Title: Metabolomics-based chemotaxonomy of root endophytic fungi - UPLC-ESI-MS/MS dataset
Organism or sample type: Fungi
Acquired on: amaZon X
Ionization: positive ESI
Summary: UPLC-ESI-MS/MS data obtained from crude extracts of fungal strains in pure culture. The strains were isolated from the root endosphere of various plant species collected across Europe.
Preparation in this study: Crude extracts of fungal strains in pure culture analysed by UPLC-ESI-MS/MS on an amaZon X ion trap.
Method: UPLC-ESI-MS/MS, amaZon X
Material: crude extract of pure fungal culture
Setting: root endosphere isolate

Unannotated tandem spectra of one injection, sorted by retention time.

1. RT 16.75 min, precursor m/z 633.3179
strong (>30%): 281.1348 586.3223 587.3818
medium (5-30%): 227.1154 291.1241 297.2075 304.9905 332.0648 347.9593 460.1471 501.2099 556.9902 572.0529 586.5107 613.3027 615.2734 617.3969 631.4152

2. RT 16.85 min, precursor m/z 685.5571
strong (>30%): 427.0656 617.4282 618.4825 640.3271
medium (5-30%): 217.0533 243.9594 302.9927 342.1155 384.1162 428.9297 509.1468 549.6159 557.2131 639.4908 641.3749 666.4600 669.3359 683.3352

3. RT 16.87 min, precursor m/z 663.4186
strong (>30%): 335.9875 495.1779 549.1118 551.1976 552.1893 607.2827
medium (5-30%): 234.9280 241.1568 314.9907 337.0220 450.0743 482.0844 489.2121 496.1033 501.2107 550.2928 581.2243 608.2207

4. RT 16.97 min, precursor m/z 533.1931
strong (>30%): 194.0216 194.9934 515.1732
medium (5-30%): 279.0200 320.9272 339.1465 388.2714 440.0533 455.1468 473.2102 474.1465 475.3043 486.4953 489.1452 515.4480 516.1771 531.1638

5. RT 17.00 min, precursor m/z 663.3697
strong (>30%): 336.0151 495.1251 549.1987 551.2027 607.2755
medium (5-30%): 290.9598 307.0534 419.3050 491.0531 496.0582 521.2874 523.2719 552.1508 552.4333 607.3680 608.2445 643.5037 661.3613

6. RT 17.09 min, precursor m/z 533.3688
strong (>30%): 195.0437 220.2482 531.2036
medium (5-30%): 156.9905 210.8954 250.8102 305.7721 339.2405 364.7092 418.0843 434.2100 442.8037 449.9284 473.0217 515.2053 516.2089
weak (<5%): 349.0173 367.1103

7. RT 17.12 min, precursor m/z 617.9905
strong (>30%): 195.1467 236.9903 264.0902 286.0531 361.1869 407.0217 417.1329 437.0609 446.0528 454.0378 497.7095 535.2096 536.1254 536.7094 537.1531 563.4279 581.4907 599.4595

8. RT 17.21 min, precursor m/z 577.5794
strong (>30%): 247.2404 265.0717 266.2097 313.0536 516.6173 533.3345 535.9318 575.3192
medium (5-30%): 265.2659 268.9644 277.1186 309.2090 350.1783 483.3345 517.2726 549.1780 557.1470 558.4280

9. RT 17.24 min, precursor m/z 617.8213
strong (>30%): 306.9288 311.2092 313.0217 361.0528 375.9280 388.9906 487.1615 537.5686 573.2410 579.8969 581.1780 588.2410 597.6500 598.3519 599.2412
medium (5-30%): 283.9279 407.4623 409.9591

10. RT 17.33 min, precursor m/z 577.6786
strong (>30%): 225.0203 268.9908 294.1153 321.8970 341.1467 352.0075 366.9928 402.9951 427.1466 504.6153 531.1168 538.1497 546.8961 559.0726 559.3881 569.0219 575.3003
medium (5-30%): 241.1148

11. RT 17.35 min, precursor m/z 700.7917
strong (>30%): 682.6306 683.5873
medium (5-30%): 282.1051 646.6765 664.6370 665.5810
weak (<5%): 283.1375 680.6506

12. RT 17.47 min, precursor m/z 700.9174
strong (>30%): 682.6149 683.6295
medium (5-30%): 646.6012 664.5927 665.6532

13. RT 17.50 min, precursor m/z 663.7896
strong (>30%): 495.0972 551.2038 552.1342 607.2953
medium (5-30%): 234.9282 335.9295 397.0532 407.7406 496.0388 496.2679 549.0931 552.2969 616.9637 617.3489 618.4069 636.1720 646.5226 657.5232

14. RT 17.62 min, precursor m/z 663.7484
strong (>30%): 495.1530 551.2348 552.2509 607.3135
medium (5-30%): 339.0845 496.1104 513.2405 549.2094 559.7603 608.2731 617.5858 625.0226
weak (<5%): 332.1469 643.8979 646.5838

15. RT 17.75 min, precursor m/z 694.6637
strong (>30%): 310.0161 335.9769 336.9726 409.9229 429.9895
medium (5-30%): 354.1469 387.7439 402.9044 408.0473 468.0221 552.4591 575.4929 597.3679 648.3568 649.3342 663.7109 666.3031 675.0465

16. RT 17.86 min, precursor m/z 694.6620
strong (>30%): 335.9590 409.9991 429.9059 648.4468
medium (5-30%): 301.9220 309.9634 311.0067 331.8968 333.9534 336.1762 336.9601 352.8989 383.8879 408.1916 427.9614 430.0830 436.9920 618.2848

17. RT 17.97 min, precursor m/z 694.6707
strong (>30%): 335.9815 337.0164 402.6876 410.0034 429.9973 649.0842
medium (5-30%): 306.9283 310.0316 333.8090 334.0444 403.6556 409.7225 430.3130 535.1161 551.3710 563.5015 635.8974 648.4360

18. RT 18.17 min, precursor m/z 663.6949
strong (>30%): 551.2507 552.3105 607.3174
medium (5-30%): 494.7722 495.0449 495.2782 496.0992 496.3301 523.4910 549.0842 608.3196 647.2136
weak (<5%): 550.1158 607.8706 646.0840
